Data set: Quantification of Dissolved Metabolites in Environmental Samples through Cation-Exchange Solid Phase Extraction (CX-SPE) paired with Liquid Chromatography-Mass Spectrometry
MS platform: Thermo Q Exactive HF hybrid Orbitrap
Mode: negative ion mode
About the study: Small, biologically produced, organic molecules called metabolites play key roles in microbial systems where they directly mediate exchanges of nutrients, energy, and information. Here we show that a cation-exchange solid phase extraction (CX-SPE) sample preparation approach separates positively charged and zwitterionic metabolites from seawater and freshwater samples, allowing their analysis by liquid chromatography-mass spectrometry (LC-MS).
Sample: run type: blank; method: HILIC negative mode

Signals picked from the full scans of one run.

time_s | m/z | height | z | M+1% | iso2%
894 | 156.939 | 2.8e5 | - | - | -
894 | 194.927 | 1.9e5 | - | - | -
894 | 252.915 | 8.3e4 | - | - | -
894 | 260.874 | 7.1e4 | - | - | -
894 | 95.951 | 6.9e4 | - | - | -
894 | 270.926 | 6.1e4 | - | - | -
894 | 120.937 | 5.4e4 | - | - | -
894 | 196.932 | 5.4e4 | - | - | -
894 | 136.939 | 5.1e4 | - | - | -
895 | 98.963 | 1.2e5 | - | - | -
895 | 312.895 | 1.2e5 | - | - | -
895 | 174.937 | 6.2e4 | - | - | -
895 | 61.027 | 6.0e4 | - | - | -
895 | 134.915 | 4.9e4 | - | - | -
896 | 454.826 | 4.5e4 | - | - | -
897 | 61.116 | 1.5e5 | - | - | -
898 | 214.081 | 1.7e5 | 1 | 15 | -
898 | 215.093 | 3.7e4 | - | - | -
901 | 61.002 | 2.3e5 | - | - | -
901 | 254.932 | 4.0e4 | - | - | -
902 | 138.984 | 5.3e4 | - | - | -
902 | 352.887 | 3.9e4 | - | - | -
904 | 125.899 | 6.3e4 | - | - | -
904 | 227.029 | 4.5e4 | - | - | -
905 | 143.107 | 1.1e5 | - | - | -
905 | 115.003 | 5.2e4 | - | - | -
909 | 114.019 | 1.3e5 | - | - | -
909 | 117.020 | 8.2e4 | - | - | -
909 | 104.024 | 8.1e4 | - | - | -
909 | 217.073 | 4.7e4 | - | - | -
909 | 119.043 | 3.8e4 | - | - | -
909 | 329.925 | 3.6e4 | - | - | -
910 | 114.935 | 1.3e5 | - | - | -
910 | 122.987 | 9.2e4 | - | - | -
910 | 155.036 | 7.5e4 | - | - | -
910 | 139.975 | 4.1e4 | - | - | -
910 | 170.047 | 3.9e4 | - | - | -
910 | 227.105 | 3.5e4 | - | - | -
910 | 336.328 | 3.5e4 | - | - | -
912 | 61.017 | 2.3e5 | - | - | -
912 | 89.013 | 1.7e5 | - | - | -
912 | 185.046 | 4.8e4 | - | - | -
912 | 267.101 | 4.8e4 | - | - | -
912 | 197.083 | 4.7e4 | - | - | -
912 | 131.043 | 4.5e4 | - | - | -
912 | 218.105 | 4.5e4 | - | - | -
912 | 240.089 | 4.3e4 | - | - | -
912 | 188.094 | 4.1e4 | - | - | -
912 | 158.055 | 4.0e4 | - | - | -
912 | 132.039 | 4.0e4 | - | - | -
912 | 230.068 | 3.5e4 | - | - | -
913 | 211.912 | 7.8e4 | - | - | -
913 | 212.236 | 4.8e4 | - | - | -
913 | 223.073 | 4.3e4 | - | - | -
913 | 215.083 | 3.8e4 | - | - | -
914 | 61.017 | 2.3e5 | - | - | -
914 | 114.935 | 1.0e5 | - | - | -
914 | 136.942 | 4.7e4 | - | - | -
915 | 125.899 | 6.4e4 | - | - | -
916 | 214.081 | 2.0e5 | - | - | -
916 | 158.016 | 3.9e4 | - | - | -
917 | 61.027 | 6.1e4 | - | - | -
917 | 155.045 | 3.6e4 | - | - | -
918 | 121.059 | 4.4e4 | - | - | -
920 | 122.054 | 3.9e4 | - | - | -
921 | 352.886 | 3.5e4 | - | - | -
923 | 137.054 | 3.8e4 | - | - | -
924 | 61.002 | 1.4e5 | - | - | -
924 | 96.996 | 7.9e4 | - | - | -
924 | 392.864 | 4.4e4 | - | - | -
924 | 61.008 | 4.4e4 | - | - | -
924 | 198.949 | 3.5e4 | - | - | -
925 | 228.932 | 9.0e4 | - | - | -
926 | 103.003 | 3.7e4 | - | - | -
928 | 212.132 | 6.1e4 | - | - | -
928 | 136.942 | 4.9e4 | - | - | -
929 | 354.879 | 5.7e4 | - | - | -
931 | 189.040 | 9.8e4 | - | - | -
931 | 134.972 | 3.7e4 | - | - | -
933 | 114.935 | 9.6e4 | - | - | -
934 | 61.002 | 1.7e5 | - | - | -
934 | 168.077 | 5.7e4 | - | - | -
934 | 96.044 | 5.4e4 | - | - | -
934 | 218.068 | 4.9e4 | - | - | -
934 | 73.016 | 4.4e4 | - | - | -
934 | 125.071 | 4.2e4 | - | - | -
934 | 152.983 | 3.7e4 | - | - | -
935 | 61.005 | 3.9e4 | - | - | -
935 | 75.993 | 3.8e4 | - | - | -
936 | 61.116 | 1.8e5 | - | - | -
936 | 136.942 | 4.6e4 | - | - | -
936 | 160.892 | 7.0e4 | - | - | -
936 | 98.964 | 4.9e4 | - | - | -
936 | 329.925 | 4.3e4 | - | - | -
937 | 336.868 | 4.4e4 | - | - | -
938 | 114.935 | 9.6e4 | - | - | -
938 | 336.328 | 3.5e4 | - | - | -
939 | 61.017 | 2.8e5 | - | - | -
939 | 211.913 | 7.7e4 | - | - | -
939 | 212.236 | 4.7e4 | - | - | -
939 | 227.021 | 4.1e4 | - | - | -
940 | 240.871 | 5.6e4 | - | - | -
940 | 234.872 | 3.9e4 | - | - | -
941 | 159.893 | 7.2e4 | - | - | -
941 | 414.846 | 4.2e4 | - | - | -
941 | 254.932 | 4.0e4 | - | - | -
943 | 156.894 | 6.7e4 | - | - | -
943 | 61.004 | 4.0e4 | - | - | -
945 | 175.024 | 1.0e5 | - | - | -
946 | 117.020 | 8.5e4 | - | - | -
946 | 212.132 | 8.1e4 | - | - | -
946 | 93.018 | 5.4e4 | - | - | -
946 | 161.893 | 4.6e4 | - | - | -
946 | 135.038 | 3.9e4 | - | - | -
947 | 162.893 | 1.2e5 | - | - | -
947 | 151.070 | 4.8e4 | - | - | -
947 | 108.032 | 4.6e4 | - | - | -
947 | 238.870 | 4.6e4 | - | - | -
947 | 158.892 | 4.4e4 | - | - | -
947 | 240.089 | 4.3e4 | - | - | -
948 | 257.116 | 4.4e4 | - | - | -
948 | 294.904 | 3.9e4 | - | - | -
949 | 141.000 | 1.6e5 | - | - | -
949 | 114.935 | 1.1e5 | - | - | -
949 | 211.912 | 8.1e4 | - | - | -
949 | 212.240 | 5.2e4 | - | - | -
950 | 61.027 | 6.1e4 | - | - | -
951 | 143.071 | 4.5e4 | - | - | -
951 | 82.960 | 4.2e4 | - | - | -
952 | 136.942 | 5.9e4 | - | - | -
952 | 227.015 | 5.7e4 | - | - | -
952 | 136.014 | 3.5e4 | - | - | -
953 | 215.083 | 3.5e4 | - | - | -
954 | 76.003 | 9.8e4 | - | - | -
954 | 127.050 | 9.5e4 | - | - | -
954 | 169.051 | 7.4e4 | - | - | -
954 | 97.003 | 4.5e4 | - | - | -
954 | 153.030 | 4.5e4 | - | - | -
954 | 164.895 | 4.1e4 | - | - | -
954 | 123.067 | 4.0e4 | - | - | -
954 | 112.051 | 4.0e4 | - | - | -
954 | 187.081 | 3.8e4 | - | - | -
955 | 203.093 | 1.0e5 | - | - | -
955 | 212.018 | 7.8e4 | - | - | -
955 | 155.045 | 5.0e4 | - | - | -
955 | 224.094 | 4.6e4 | - | - | -
955 | 215.068 | 4.2e4 | - | - | -
955 | 122.054 | 4.0e4 | - | - | -
955 | 251.105 | 3.6e4 | - | - | -
957 | 122.987 | 1.3e5 | - | - | -
957 | 61.036 | 6.6e4 | - | - | -
957 | 185.046 | 5.9e4 | - | - | -
957 | 376.861 | 5.0e4 | - | - | -
958 | 174.067 | 1.3e5 | - | - | -
958 | 158.046 | 1.3e5 | - | - | -
958 | 147.030 | 1.1e5 | - | - | -
958 | 160.062 | 1.0e5 | - | - | -
958 | 232.084 | 7.0e4 | - | - | -
958 | 215.094 | 6.4e4 | - | - | -
958 | 117.045 | 5.8e4 | - | - | -
958 | 240.089 | 5.1e4 | - | - | -
958 | 137.071 | 5.1e4 | - | - | -
958 | 119.035 | 4.9e4 | - | - | -
958 | 108.044 | 4.7e4 | - | - | -
958 | 267.100 | 4.6e4 | - | - | -
958 | 178.073 | 4.3e4 | - | - | -
958 | 96.019 | 4.2e4 | - | - | -
958 | 186.067 | 4.0e4 | - | - | -
958 | 139.062 | 3.8e4 | - | - | -
958 | 253.085 | 3.6e4 | - | - | -
958 | 152.082 | 3.5e4 | - | - | -
959 | 123.030 | 5.2e4 | - | - | -
959 | 126.019 | 3.8e4 | - | - | -
960 | 61.116 | 1.4e5 | - | - | -
960 | 134.972 | 4.0e4 | - | - | -
960 | 99.997 | 3.6e4 | - | - | -
961 | 171.831 | 4.9e4 | - | - | -
962 | 164.057 | 4.2e4 | - | - | -
962 | 156.041 | 3.6e4 | - | - | -
963 | 73.028 | 1.2e5 | - | - | -
963 | 329.925 | 3.9e4 | - | - | -
963 | 230.068 | 3.8e4 | - | - | -
964 | 74.993 | 2.0e5 | - | - | -
964 | 272.884 | 1.1e5 | - | - | -
964 | 336.868 | 4.0e4 | - | - | -
964 | 98.024 | 2.6e5 | - | - | -
964 | 135.030 | 1.1e5 | - | - | -
964 | 179.057 | 7.9e4 | - | - | -
964 | 92.032 | 7.7e4 | - | - | -
964 | 143.915 | 7.5e4 | - | - | -
964 | 170.046 | 5.8e4 | - | - | -
964 | 223.074 | 5.5e4 | - | - | -
964 | 220.084 | 5.3e4 | - | - | -
964 | 135.894 | 5.0e4 | - | - | -
964 | 197.083 | 5.0e4 | - | - | -
964 | 168.041 | 4.9e4 | - | - | -
964 | 244.084 | 4.3e4 | - | - | -
964 | 257.116 | 4.0e4 | - | - | -
964 | 174.042 | 3.8e4 | - | - | -
965 | 61.998 | 6.4e4 | - | - | -
965 | 182.057 | 4.0e4 | - | - | -
966 | 192.911 | 5.7e4 | - | - | -
967 | 195.906 | 1.6e5 | - | - | -
967 | 136.891 | 1.3e5 | - | - | -
967 | 118.926 | 6.8e4 | - | - | -
968 | 117.928 | 2.2e5 | - | - | -
968 | 114.933 | 1.0e5 | - | - | -
968 | 216.853 | 4.9e4 | - | - | -
968 | 196.903 | 4.7e4 | - | - | -
968 | 234.917 | 4.2e4 | - | - | -
970 | 61.006 | 3.6e4 | - | - | -
971 | 122.054 | 4.8e4 | - | - | -
971 | 61.008 | 4.6e4 | - | - | -
972 | 61.001 | 2.5e5 | - | - | -
972 | 61.017 | 1.4e5 | - | - | -
972 | 61.116 | 1.4e5 | - | - | -
972 | 119.048 | 3.5e4 | - | - | -
973 | 99.925 | 1.1e5 | - | - | -
973 | 114.935 | 9.3e4 | - | - | -
973 | 212.878 | 5.9e4 | - | - | -
974 | 122.967 | 1.8e5 | - | - | -
974 | 114.019 | 1.7e5 | - | - | -
974 | 228.051 | 3.8e4 | - | - | -
974 | 156.041 | 3.7e4 | - | - | -
974 | 138.987 | 3.7e4 | - | - | -
974 | 75.993 | 3.7e4 | - | - | -
975 | 127.050 | 9.4e4 | - | - | -
977 | 239.140 | 3.9e4 | - | - | -
977 | 190.062 | 3.8e4 | - | - | -
978 | 117.018 | 1.2e5 | - | - | -
979 | 198.954 | 5.1e4 | - | - | -
980 | 336.868 | 4.6e4 | - | - | -
982 | 61.027 | 6.1e4 | - | - | -
982 | 158.055 | 4.6e4 | - | - | -
984 | 143.071 | 3.6e4 | - | - | -
989 | 234.917 | 3.8e4 | - | - | -
989 | 267.100 | 3.7e4 | - | - | -
989 | 61.005 | 3.7e4 | - | - | -
991 | 61.017 | 1.4e5 | - | - | -
991 | 212.134 | 5.0e4 | - | - | -
992 | 198.949 | 4.8e4 | - | - | -
993 | 144.019 | 3.6e4 | - | - | -
993 | 392.864 | 3.6e4 | - | - | -
994 | 227.010 | 3.8e4 | - | - | -
994 | 220.084 | 3.8e4 | - | - | -
995 | 117.020 | 7.0e4 | - | - | -
995 | 61.027 | 6.7e4 | - | - | -
995 | 218.068 | 5.2e4 | - | - | -
995 | 206.163 | 4.0e4 | - | - | -
995 | 190.062 | 3.5e4 | - | - | -
997 | 224.094 | 4.7e4 | - | - | -
999 | 61.001 | 2.1e5 | - | - | -
999 | 61.017 | 1.5e5 | - | - | -
999 | 370.894 | 3.8e4 | - | - | -
999 | 181.073 | 3.7e4 | - | - | -
1000 | 156.041 | 5.5e4 | - | - | -
1000 | 189.041 | 4.0e4 | - | - | -
1001 | 79.956 | 3.7e4 | - | - | -
1002 | 230.068 | 3.7e4 | - | - | -
1002 | 258.100 | 3.5e4 | - | - | -
1003 | 61.009 | 3.8e4 | - | - | -
1004 | 96.987 | 4.1e4 | - | - | -
1004 | 267.100 | 3.7e4 | - | - | -
1004 | 187.073 | 3.5e4 | - | - | -
1007 | 61.011 | 4.1e4 | - | - | -
1009 | 257.940 | 4.0e4 | - | - | -
1009 | 257.116 | 3.5e4 | - | - | -
1011 | 123.038 | 3.9e4 | - | - | -
1011 | 108.044 | 3.8e4 | - | - | -
1014 | 118.941 | 1.7e5 | - | - | -
1014 | 136.942 | 6.2e4 | - | - | -
1014 | 234.945 | 4.7e4 | - | - | -
1015 | 201.089 | 4.9e4 | - | - | -
1015 | 126.019 | 4.0e4 | - | - | -
1018 | 227.010 | 5.0e4 | - | - | -
1019 | 82.960 | 4.4e4 | - | - | -
1019 | 392.864 | 3.6e4 | - | - | -
1019 | 211.912 | 7.0e4 | - | - | -
1019 | 212.236 | 5.5e4 | - | - | -
1020 | 112.003 | 3.7e4 | - | - | -
1020 | 186.067 | 3.7e4 | - | - | -
1021 | 126.019 | 3.5e4 | - | - | -
1022 | 61.116 | 1.2e5 | - | - | -
1023 | 61.027 | 6.8e4 | - | - | -
1023 | 122.054 | 4.6e4 | - | - | -
1023 | 153.066 | 3.5e4 | - | - | -
1024 | 136.948 | 1.3e5 | - | - | -
1024 | 212.133 | 7.4e4 | - | - | -
1024 | 146.047 | 5.2e4 | - | - | -
1024 | 234.945 | 3.5e4 | - | - | -
1025 | 244.084 | 4.9e4 | - | - | -
1025 | 139.062 | 3.7e4 | - | - | -
1025 | 75.993 | 3.7e4 | - | - | -
1025 | 93.028 | 3.7e4 | - | - | -
1026 | 139.975 | 3.7e4 | - | - | -
1026 | 329.925 | 3.7e4 | - | - | -
1027 | 61.004 | 4.3e4 | - | - | -
1028 | 181.073 | 3.7e4 | - | - | -
1029 | 212.016 | 6.5e4 | - | - | -
1030 | 189.041 | 3.9e4 | - | - | -
1031 | 61.001 | 2.8e5 | - | - | -
1031 | 61.116 | 1.2e5 | - | - | -
1031 | 158.016 | 5.5e4 | - | - | -
1031 | 61.010 | 4.2e4 | - | - | -
1031 | 171.831 | 3.8e4 | - | - | -
1031 | 61.005 | 3.7e4 | - | - | -
1032 | 66.017 | 3.4e4 | - | - | -
1033 | 137.071 | 3.9e4 | - | - | -
1034 | 115.050 | 5.5e4 | - | - | -
1035 | 214.939 | 4.7e4 | - | - | -
1035 | 234.100 | 3.5e4 | - | - | -
1036 | 206.068 | 3.7e4 | - | - | -
1037 | 149.046 | 2.4e5 | - | - | -
1037 | 212.133 | 7.1e4 | - | - | -
1037 | 123.038 | 3.9e4 | - | - | -
1037 | 267.100 | 3.5e4 | - | - | -
1037 | 153.066 | 3.4e4 | - | - | -
1038 | 234.917 | 4.4e4 | - | - | -
1039 | 214.082 | 2.0e5 | - | - | -
1043 | 61.027 | 7.6e4 | - | - | -
1043 | 258.100 | 3.5e4 | - | - | -
1044 | 197.083 | 4.5e4 | - | - | -
1044 | 234.945 | 4.4e4 | - | - | -
1044 | 187.081 | 3.9e4 | - | - | -
1045 | 61.116 | 1.3e5 | - | - | -
1045 | 110.043 | 1.1e5 | - | - | -
1045 | 104.024 | 8.7e4 | - | - | -
1045 | 209.009 | 7.3e4 | - | - | -
1045 | 182.047 | 5.4e4 | - | - | -
1045 | 122.024 | 3.5e4 | - | - | -
1046 | 119.043 | 4.4e4 | - | - | -
1047 | 147.056 | 6.3e4 | - | - | -
1047 | 75.993 | 4.5e4 | - | - | -
1049 | 61.036 | 3.9e4 | - | - | -
1050 | 61.017 | 1.9e5 | - | - | -
1050 | 239.140 | 3.7e4 | - | - | -
1051 | 61.027 | 6.3e4 | - | - | -
1051 | 234.100 | 3.8e4 | - | - | -
1052 | 61.115 | 1.2e5 | - | - | -
1054 | 255.100 | 6.2e4 | - | - | -
1054 | 168.041 | 5.6e4 | - | - | -
1054 | 189.041 | 4.5e4 | - | - | -
1054 | 149.083 | 4.0e4 | - | - | -
1055 | 96.976 | 2.8e5 | - | - | -
1055 | 93.034 | 2.0e5 | - | - | -
1055 | 100.039 | 1.5e5 | - | - | -
1055 | 212.018 | 8.4e4 | - | - | -
1055 | 93.019 | 6.6e4 | - | - | -
1055 | 215.094 | 5.8e4 | - | - | -
1055 | 190.062 | 5.5e4 | - | - | -
1055 | 206.163 | 4.3e4 | - | - | -
1055 | 140.965 | 4.1e4 | - | - | -
1055 | 134.054 | 4.1e4 | - | - | -
1055 | 257.116 | 3.7e4 | - | - | -
1055 | 117.091 | 3.6e4 | - | - | -
1055 | 82.960 | 3.6e4 | - | - | -
1055 | 187.073 | 3.6e4 | - | - | -
1056 | 114.935 | 1.2e5 | - | - | -
1056 | 197.083 | 4.5e4 | - | - | -
1056 | 223.073 | 4.3e4 | - | - | -
1056 | 329.925 | 4.1e4 | - | - | -
1056 | 227.105 | 3.9e4 | - | - | -
1056 | 131.061 | 3.8e4 | - | - | -
1058 | 64.000 | 8.6e4 | - | - | -
1058 | 156.041 | 4.6e4 | - | - | -
1058 | 93.028 | 4.6e4 | - | - | -
1058 | 76.990 | 4.4e4 | - | - | -
1058 | 127.896 | 4.0e4 | - | - | -
1058 | 92.013 | 3.5e4 | - | - | -
1059 | 112.936 | 3.5e4 | - | - | -
1060 | 157.011 | 7.7e4 | - | - | -
1060 | 136.014 | 4.9e4 | - | - | -
1060 | 198.949 | 4.7e4 | - | - | -
1060 | 218.068 | 4.2e4 | - | - | -
1060 | 61.009 | 3.8e4 | - | - | -
1060 | 192.089 | 3.8e4 | - | - | -
1061 | 123.019 | 1.1e5 | - | - | -
1061 | 211.063 | 4.7e4 | - | - | -
1061 | 68.024 | 4.1e4 | - | - | -
1061 | 176.065 | 4.1e4 | - | - | -
1061 | 99.997 | 3.8e4 | - | - | -
1063 | 137.035 | 2.2e5 | - | - | -
1063 | 61.018 | 1.4e5 | - | - | -
1063 | 220.084 | 6.3e4 | - | - | -
1063 | 244.084 | 5.8e4 | - | - | -
1063 | 182.057 | 4.1e4 | - | - | -
1063 | 206.068 | 4.0e4 | - | - | -
1063 | 123.038 | 3.9e4 | - | - | -
1063 | 163.051 | 3.7e4 | - | - | -
1063 | 124.040 | 3.5e4 | - | - | -
1064 | 61.116 | 1.4e5 | - | - | -
1065 | 96.008 | 1.4e5 | - | - | -
1065 | 174.042 | 4.3e4 | - | - | -
1066 | 212.132 | 7.5e4 | - | - | -
1066 | 136.862 | 3.9e4 | - | - | -
1066 | 164.057 | 3.8e4 | - | - | -
1066 | 234.917 | 3.5e4 | - | - | -
1067 | 61.998 | 6.4e4 | - | - | -
1067 | 229.084 | 5.9e4 | - | - | -
1067 | 127.014 | 5.3e4 | - | - | -
